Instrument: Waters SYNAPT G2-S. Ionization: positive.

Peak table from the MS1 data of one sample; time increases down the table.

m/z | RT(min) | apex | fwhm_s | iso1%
726.513 | 14.22 | 2.6e2 | 5 | -
811.570 | 14.22 | 2.3e2 | 3 | -
827.635 | 14.22 | 5.5e2 | 8 | -
631.492 | 14.22 | 5.0e2 | 12 | -
793.670 | 14.22 | 4.7e2 | 10 | -
658.511 | 14.22 | 4.6e2 | 4 | -
954.746 | 14.22 | 4.5e2 | 16 | -
584.471 | 14.22 | 3.3e2 | 6 | -
783.610 | 14.22 | 3.0e2 | 5 | -
933.719 | 14.22 | 2.7e2 | 4 | -
739.626 | 14.22 | 2.4e2 | 3 | -
799.560 | 14.24 | 4.1e2 | 3 | -
938.742 | 14.24 | 3.5e2 | 4 | -
656.503 | 14.24 | 2.6e2 | 3 | -
952.710 | 14.24 | 5.2e2 | 17 | -
930.727 | 14.24 | 4.6e2 | 6 | -
769.595 | 14.24 | 4.4e2 | 6 | -
740.636 | 14.24 | 4.3e2 | 10 | -
949.517 | 14.24 | 4.0e2 | 15 | -
970.730 | 14.24 | 3.4e2 | 4 | -
526.426 | 14.24 | 3.4e2 | 6 | -
329.316 | 14.24 | 3.1e2 | 2 | -
628.498 | 14.24 | 3.1e2 | 9 | -
469.356 | 14.24 | 2.7e2 | 3 | -
725.509 | 14.25 | 5.8e2 | 15 | -
617.544 | 14.25 | 5.3e2 | 2 | -
642.559 | 14.25 | 4.7e2 | 3 | -
788.547 | 14.25 | 4.1e2 | 5 | -
991.714 | 14.25 | 3.6e2 | 9 | -
801.584 | 14.25 | 3.3e2 | 3 | -
682.597 | 14.25 | 2.7e2 | 2 | -
995.759 | 14.25 | 2.3e2 | 4 | -
626.367 | 14.25 | 4.9e2 | 18 | -
967.723 | 14.25 | 4.3e2 | 11 | -
801.628 | 14.25 | 3.9e2 | 5 | -
629.512 | 14.25 | 3.9e2 | 4 | -
697.479 | 14.25 | 2.8e2 | 3 | -
338.341 | 14.25 | 5.2e2 | 8 | -
647.345 | 14.25 | 4.7e2 | 9 | -
768.660 | 14.25 | 3.4e2 | 9 | -
549.488 | 14.25 | 3.4e2 | 5 | -
533.420 | 14.25 | 3.4e2 | 8 | -
370.356 | 14.25 | 3.3e2 | 5 | -
888.567 | 14.25 | 3.0e2 | 3 | -
507.403 | 14.25 | 3.0e2 | 3 | -
744.584 | 14.25 | 2.9e2 | 1 | -
829.630 | 14.25 | 2.7e2 | 2 | -
616.499 | 14.25 | 2.6e2 | 3 | -
399.250 | 14.25 | 2.5e2 | 6 | -
630.613 | 14.26 | 5.2e2 | 4 | -
327.234 | 14.26 | 4.4e2 | 36 | -
914.571 | 14.26 | 4.3e2 | 10 | -
789.550 | 14.26 | 4.3e2 | 3 | -
973.704 | 14.26 | 4.1e2 | 3 | -
633.506 | 14.26 | 3.7e2 | 7 | -
741.539 | 14.26 | 3.7e2 | 7 | -
885.726 | 14.26 | 3.6e2 | 2 | -
343.230 | 14.26 | 3.3e2 | 21 | -
290.087 | 14.26 | 3.2e2 | 2 | -
959.756 | 14.26 | 2.9e2 | 4 | -
905.679 | 14.26 | 2.9e2 | 7 | -
383.309 | 14.26 | 2.8e2 | 4 | -
663.475 | 14.26 | 2.6e2 | 5 | -
798.628 | 14.26 | 5.3e2 | 13 | -
666.639 | 14.26 | 5.0e2 | 14 | -
443.336 | 14.26 | 4.5e2 | 10 | -
788.602 | 14.26 | 4.4e2 | 2 | -
838.555 | 14.26 | 4.3e2 | 5 | -
975.716 | 14.26 | 4.3e2 | 9 | -
632.568 | 14.26 | 4.1e2 | 2 | -
325.215 | 14.26 | 4.0e2 | 3 | -
913.553 | 14.26 | 3.9e2 | 1 | -
614.485 | 14.26 | 3.7e2 | 11 | -
333.333 | 14.26 | 3.5e2 | 6 | -
775.571 | 14.26 | 3.4e2 | 6 | -
640.585 | 14.26 | 3.3e2 | 13 | -
955.669 | 14.26 | 3.2e2 | 3 | -
977.766 | 14.26 | 2.8e2 | 5 | -
937.681 | 14.26 | 2.7e2 | 2 | -
815.604 | 14.26 | 2.5e2 | 1 | -
929.711 | 14.27 | 5.7e2 | 6 | -
941.687 | 14.27 | 4.7e2 | 9 | -
540.447 | 14.27 | 4.3e2 | 12 | -
959.719 | 14.27 | 3.9e2 | 6 | -
792.571 | 14.27 | 3.7e2 | 3 | -
955.702 | 14.27 | 3.5e2 | 6 | -
204.086 | 14.27 | 3.1e2 | 3 | -
936.732 | 14.27 | 3.1e2 | 7 | -
958.695 | 14.27 | 3.1e2 | 4 | -
797.583 | 14.27 | 2.6e2 | 6 | -
791.652 | 14.27 | 5.2e2 | 9 | -
685.551 | 14.27 | 3.8e2 | 9 | -
519.405 | 14.27 | 3.7e2 | 6 | -
829.572 | 14.27 | 2.9e2 | 5 | -
969.741 | 14.27 | 2.8e2 | 6 | -
785.547 | 14.27 | 2.6e2 | 6 | -
788.545 | 14.28 | 4.9e2 | 8 | -
658.511 | 14.28 | 4.6e2 | 2 | -
815.587 | 14.28 | 4.1e2 | 5 | -
505.388 | 14.28 | 4.1e2 | 14 | -
854.621 | 14.28 | 4.0e2 | 3 | -
993.767 | 14.28 | 2.6e2 | 6 | -
945.705 | 14.29 | 5.0e2 | 7 | -
773.618 | 14.29 | 4.6e2 | 7 | -
774.533 | 14.29 | 4.0e2 | 9 | -
799.600 | 14.29 | 3.3e2 | 2 | -
960.723 | 14.29 | 2.5e2 | 6 | -
669.545 | 14.29 | 4.5e2 | 3 | -
887.557 | 14.29 | 4.5e2 | 7 | -
717.531 | 14.29 | 3.6e2 | 5 | -
730.932 | 14.29 | 3.3e2 | 8 | -
830.644 | 14.29 | 3.2e2 | 8 | -
853.653 | 14.29 | 3.2e2 | 5 | -
629.474 | 14.29 | 3.0e2 | 6 | -
938.753 | 14.29 | 2.9e2 | 6 | -
399.327 | 14.29 | 2.9e2 | 7 | -
804.614 | 14.29 | 2.7e2 | 7 | -
279.232 | 14.30 | 5.8e2 | 6 | -
788.587 | 14.30 | 4.9e2 | 7 | -
617.515 | 14.30 | 4.8e2 | 9 | -
482.402 | 14.30 | 4.1e2 | 4 | -
930.758 | 14.30 | 4.1e2 | 9 | -
165.991 | 14.30 | 3.5e2 | 6 | -
957.715 | 14.30 | 3.4e2 | 5 | -
339.289 | 14.30 | 3.1e2 | 6 | -
973.700 | 14.30 | 3.1e2 | 5 | -
913.748 | 14.30 | 5.7e2 | 6 | -
827.630 | 14.30 | 4.9e2 | 3 | -
813.595 | 14.30 | 4.8e2 | 10 | -
953.715 | 14.30 | 4.5e2 | 10 | 89
828.512 | 14.30 | 3.2e2 | 8 | -
652.538 | 14.30 | 2.5e2 | 5 | -
887.730 | 14.31 | 5.2e2 | 5 | -
342.309 | 14.31 | 4.9e2 | 6 | -
951.725 | 14.31 | 4.8e2 | 7 | -
640.624 | 14.31 | 4.7e2 | 4 | -
913.576 | 14.31 | 4.0e2 | 4 | -
769.594 | 14.31 | 3.8e2 | 4 | -
785.589 | 14.31 | 3.7e2 | 4 | -
834.519 | 14.31 | 3.7e2 | 6 | -
974.699 | 14.31 | 3.4e2 | 6 | -
368.421 | 14.31 | 2.8e2 | 5 | -
523.470 | 14.31 | 2.8e2 | 5 | -
999.711 | 14.31 | 2.6e2 | 7 | -
749.514 | 14.31 | 2.6e2 | 4 | -
945.782 | 14.34 | 5.7e2 | 25 | 72
889.576 | 14.34 | 5.1e2 | 4 | -
886.716 | 14.34 | 5.0e2 | 5 | -
963.795 | 14.34 | 4.6e2 | 7 | 61
653.541 | 14.34 | 4.3e2 | 4 | -
952.751 | 14.34 | 4.2e2 | 7 | -
792.557 | 14.34 | 4.1e2 | 6 | -
781.592 | 14.34 | 3.2e2 | 10 | -
370.354 | 14.34 | 2.8e2 | 4 | -
691.515 | 14.34 | 2.6e2 | 6 | -
885.614 | 14.34 | 2.5e2 | 4 | -
853.610 | 14.34 | 2.4e2 | 4 | -
812.625 | 14.35 | 2.6e2 | 6 | -
187.145 | 14.35 | 5.4e2 | 1 | -
591.495 | 14.35 | 4.3e2 | 4 | -
325.211 | 14.35 | 3.9e2 | 4 | -
959.728 | 14.35 | 3.5e2 | 4 | -
685.509 | 14.35 | 3.4e2 | 6 | -
935.550 | 14.35 | 3.1e2 | 3 | -
630.616 | 14.35 | 3.0e2 | 5 | -
951.702 | 14.35 | 2.6e2 | 2 | -
739.622 | 14.35 | 2.6e2 | 5 | -
971.685 | 14.36 | 2.8e2 | 4 | -
610.582 | 14.36 | 2.2e2 | 4 | -
815.566 | 14.37 | 5.8e2 | 5 | -
937.745 | 14.37 | 5.8e2 | 9 | -
827.640 | 14.37 | 4.8e2 | 2 | -
663.450 | 14.37 | 4.5e2 | 7 | -
656.531 | 14.37 | 4.3e2 | 4 | -
900.675 | 14.37 | 4.0e2 | 2 | -
788.572 | 14.37 | 3.4e2 | 2 | -
629.336 | 14.37 | 3.3e2 | 7 | -
345.246 | 14.37 | 3.3e2 | 3 | -
933.713 | 14.37 | 2.7e2 | 4 | -
801.579 | 14.37 | 2.7e2 | 2 | -
899.688 | 14.37 | 2.7e2 | 7 | -
945.786 | 14.37 | 4.5e2 | 3 | -
468.382 | 14.37 | 3.9e2 | 5 | -
393.307 | 14.37 | 3.7e2 | 4 | -
939.675 | 14.37 | 3.3e2 | 3 | -
965.700 | 14.37 | 2.9e2 | 6 | -
811.600 | 14.37 | 2.3e2 | 10 | -
443.336 | 14.37 | 5.6e2 | 3 | -
923.692 | 14.37 | 5.2e2 | 10 | -
799.574 | 14.37 | 3.7e2 | 8 | -
801.623 | 14.37 | 3.4e2 | 2 | -
333.335 | 14.37 | 3.0e2 | 1 | -
902.712 | 14.37 | 2.9e2 | 1 | -
915.669 | 14.37 | 2.8e2 | 2 | -
948.709 | 14.37 | 2.7e2 | 1 | -
280.264 | 14.37 | 2.6e2 | 2 | -
834.536 | 14.37 | 2.6e2 | 2 | -
740.636 | 14.37 | 2.6e2 | 5 | -
778.651 | 14.37 | 2.4e2 | 5 | -
687.559 | 14.37 | 2.3e2 | 1 | -
716.549 | 14.38 | 5.4e2 | 8 | -
954.741 | 14.38 | 4.8e2 | 5 | -
903.728 | 14.38 | 3.0e2 | 5 | -
760.565 | 14.38 | 3.0e2 | 2 | -
969.732 | 14.38 | 3.0e2 | 4 | -
960.731 | 14.38 | 2.5e2 | 3 | -
675.513 | 14.38 | 2.4e2 | 3 | -
183.194 | 14.38 | 4.8e2 | 6 | -
584.475 | 14.38 | 4.0e2 | 3 | -
628.496 | 14.38 | 4.0e2 | 9 | -
745.591 | 14.38 | 3.8e2 | 6 | -
576.504 | 14.38 | 3.7e2 | 2 | -
799.549 | 14.38 | 3.4e2 | 2 | -
842.581 | 14.38 | 2.9e2 | 2 | -
580.527 | 14.38 | 2.5e2 | 2 | -
282.279 | 14.39 | 5.8e2 | 11 | -
194.117 | 14.39 | 3.2e2 | 2 | -
791.595 | 14.39 | 3.1e2 | 2 | -
843.609 | 14.39 | 3.1e2 | 3 | -
929.695 | 14.39 | 3.0e2 | 3 | -
818.584 | 14.39 | 3.0e2 | 1 | -
290.087 | 14.39 | 2.7e2 | 2 | -
791.660 | 14.39 | 5.0e2 | 6 | -
871.594 | 14.39 | 3.4e2 | 4 | -
973.692 | 14.39 | 3.1e2 | 2 | -
975.717 | 14.39 | 3.0e2 | 4 | -
795.688 | 14.39 | 2.4e2 | 3 | -
977.766 | 14.39 | 2.3e2 | 3 | -
629.608 | 14.40 | 3.6e2 | 6 | -
685.554 | 14.40 | 2.7e2 | 3 | -
711.528 | 14.40 | 2.6e2 | 3 | -
852.646 | 14.40 | 2.4e2 | 4 | -
277.215 | 14.40 | 2.2e2 | 2 | -
632.558 | 14.40 | 4.9e2 | 3 | -
927.543 | 14.40 | 4.0e2 | 2 | -
785.588 | 14.40 | 3.6e2 | 3 | -
770.597 | 14.40 | 2.9e2 | 3 | -
887.734 | 14.40 | 2.9e2 | 1 | -
827.602 | 14.40 | 2.6e2 | 2 | -
686.555 | 14.40 | 2.6e2 | 3 | -
804.624 | 14.40 | 2.4e2 | 2 | -
952.704 | 14.41 | 5.4e2 | 9 | -
901.704 | 14.41 | 4.4e2 | 5 | -
716.524 | 14.41 | 4.4e2 | 3 | -
599.502 | 14.41 | 3.1e2 | 2 | -
977.708 | 14.41 | 2.8e2 | 3 | -
949.710 | 14.41 | 2.4e2 | 7 | -
672.528 | 14.41 | 4.6e2 | 10 | -
931.751 | 14.41 | 4.4e2 | 9 | -
942.712 | 14.41 | 3.9e2 | 4 | -
491.372 | 14.41 | 3.7e2 | 8 | -
813.623 | 14.41 | 2.9e2 | 2 | -
943.680 | 14.41 | 2.4e2 | 1 | -
993.733 | 14.41 | 2.3e2 | 6 | -
913.740 | 14.42 | 5.3e2 | 7 | -
974.696 | 14.42 | 3.3e2 | 3 | -
900.690 | 14.42 | 3.1e2 | 2 | -
971.674 | 14.42 | 2.8e2 | 2 | -
886.712 | 14.42 | 2.6e2 | 1 | -
789.568 | 14.42 | 2.6e2 | 3 | -
333.335 | 14.42 | 2.4e2 | 3 | -
959.731 | 14.42 | 4.6e2 | 1 | -
124.965 | 14.42 | 4.0e2 | 6 | -
970.727 | 14.42 | 3.2e2 | 2 | 97
195.124 | 14.42 | 2.9e2 | 3 | -
966.710 | 14.42 | 2.7e2 | 2 | -
803.600 | 14.42 | 2.7e2 | 3 | -
815.565 | 14.42 | 3.6e2 | 7 | -
948.788 | 14.42 | 3.2e2 | 2 | -
686.528 | 14.42 | 3.2e2 | 2 | -
992.733 | 14.42 | 3.1e2 | 3 | -
963.783 | 14.42 | 3.0e2 | 2 | -
139.123 | 14.42 | 2.9e2 | 8 | -
843.639 | 14.42 | 2.7e2 | 2 | -
769.595 | 14.42 | 2.4e2 | 2 | -
976.715 | 14.42 | 2.3e2 | 2 | -
605.605 | 14.42 | 2.2e2 | 1 | -
651.538 | 14.43 | 4.9e2 | 2 | -
933.552 | 14.43 | 4.7e2 | 2 | -
725.512 | 14.43 | 4.6e2 | 2 | -
368.426 | 14.43 | 4.5e2 | 20 | -
939.692 | 14.43 | 3.6e2 | 4 | -
789.585 | 14.43 | 3.6e2 | 10 | -
935.725 | 14.43 | 3.4e2 | 6 | -
589.479 | 14.43 | 3.3e2 | 4 | -
973.681 | 14.43 | 3.0e2 | 2 | -
695.555 | 14.43 | 2.3e2 | 2 | -
399.250 | 14.43 | 2.2e2 | 3 | -
613.555 | 14.43 | 4.0e2 | 2 | -
827.628 | 14.43 | 3.0e2 | 4 | -
659.498 | 14.43 | 2.4e2 | 4 | -
999.709 | 14.43 | 2.4e2 | 2 | -
749.505 | 14.43 | 2.3e2 | 2 | -
886.722 | 14.43 | 2.3e2 | 1 | -
341.094 | 14.44 | 4.7e2 | 15 | -
909.703 | 14.44 | 4.4e2 | 4 | -
814.553 | 14.44 | 3.8e2 | 7 | -
959.713 | 14.44 | 3.7e2 | 2 | -
552.505 | 14.44 | 3.2e2 | 2 | -
815.592 | 14.44 | 3.0e2 | 1 | -
843.630 | 14.44 | 3.0e2 | 4 | -
951.737 | 14.44 | 2.9e2 | 1 | -
864.580 | 14.44 | 2.7e2 | 2 | -
794.689 | 14.44 | 2.7e2 | 2 | -
579.521 | 14.44 | 2.5e2 | 4 | -
768.659 | 14.44 | 2.4e2 | 3 | -
493.392 | 14.44 | 5.1e2 | 3 | -
812.547 | 14.44 | 4.1e2 | 4 | -
271.282 | 14.44 | 3.4e2 | 5 | -
413.266 | 14.44 | 3.3e2 | 7 | -
813.590 | 14.44 | 3.3e2 | 6 | -
897.683 | 14.44 | 2.9e2 | 2 | -
902.709 | 14.44 | 2.8e2 | 3 | -
757.538 | 14.44 | 2.4e2 | 2 | -
912.570 | 14.44 | 5.2e2 | 4 | -
400.378 | 14.44 | 4.5e2 | 1 | -
540.448 | 14.44 | 3.7e2 | 6 | -
946.716 | 14.44 | 3.7e2 | 2 | -
625.370 | 14.44 | 3.3e2 | 2 | -
788.539 | 14.44 | 2.8e2 | 4 | -
944.702 | 14.45 | 4.4e2 | 3 | -
283.262 | 14.45 | 3.7e2 | 7 | -
687.519 | 14.45 | 3.1e2 | 2 | -
194.117 | 14.45 | 2.7e2 | 2 | -
329.315 | 14.45 | 2.6e2 | 2 | -
154.122 | 14.45 | 2.4e2 | 2 | -
329.250 | 14.46 | 3.8e2 | 6 | -
798.632 | 14.46 | 3.0e2 | 4 | -
973.708 | 14.46 | 2.4e2 | 4 | -
875.595 | 14.46 | 2.3e2 | 3 | -
759.543 | 14.46 | 2.3e2 | 2 | -
791.569 | 14.46 | 4.4e2 | 4 | -
843.606 | 14.46 | 3.6e2 | 2 | -
941.688 | 14.46 | 3.4e2 | 2 | -
799.568 | 14.46 | 3.1e2 | 2 | -
989.686 | 14.46 | 3.1e2 | 4 | -
327.234 | 14.46 | 2.9e2 | 4 | -
934.542 | 14.46 | 2.4e2 | 2 | -
192.160 | 14.46 | 2.2e2 | 3 | -
686.515 | 14.47 | 5.8e2 | 4 | -
953.748 | 14.47 | 3.8e2 | 6 | -
772.622 | 14.47 | 3.5e2 | 2 | -
124.025 | 14.47 | 3.0e2 | 7 | -
526.431 | 14.47 | 3.0e2 | 3 | -
381.250 | 14.47 | 5.5e2 | 5 | -
625.364 | 14.47 | 4.2e2 | 3 | -
925.690 | 14.47 | 4.1e2 | 4 | -
607.553 | 14.47 | 3.8e2 | 3 | -
883.688 | 14.47 | 3.1e2 | 3 | -
409.283 | 14.47 | 2.9e2 | 6 | -
295.195 | 14.47 | 5.8e2 | 4 | -
685.507 | 14.47 | 5.3e2 | 5 | -
926.694 | 14.47 | 5.0e2 | 3 | -
955.758 | 14.47 | 3.7e2 | 4 | 58
771.598 | 14.47 | 3.6e2 | 4 | -
421.337 | 14.49 | 3.7e2 | 2 | -
171.150 | 14.49 | 2.9e2 | 7 | -
514.377 | 14.49 | 2.6e2 | 4 | -
217.106 | 14.49 | 2.5e2 | 3 | -
170.129 | 14.50 | 4.2e2 | 15 | -
393.308 | 14.50 | 4.0e2 | 6 | -
365.105 | 14.51 | 5.2e2 | 2 | -
1064.327 | 14.51 | 4.0e2 | 2 | -
194.117 | 14.51 | 3.6e2 | 4 | -
411.303 | 14.51 | 2.8e2 | 4 | -
366.280 | 14.51 | 2.2e2 | 2 | -
140.002 | 14.52 | 5.6e2 | 3 | -
187.144 | 14.52 | 5.1e2 | 6 | -
256.964 | 14.52 | 5.0e2 | 2 | -
1023.369 | 14.52 | 4.4e2 | 3 | -
513.371 | 14.52 | 4.4e2 | 5 | -
429.039 | 14.53 | 4.1e2 | 3 | -
403.537 | 14.53 | 5.8e2 | 5 | -
418.576 | 14.53 | 4.4e2 | 2 | -
339.228 | 14.53 | 4.2e2 | 9 | -
441.297 | 14.53 | 2.9e2 | 3 | -
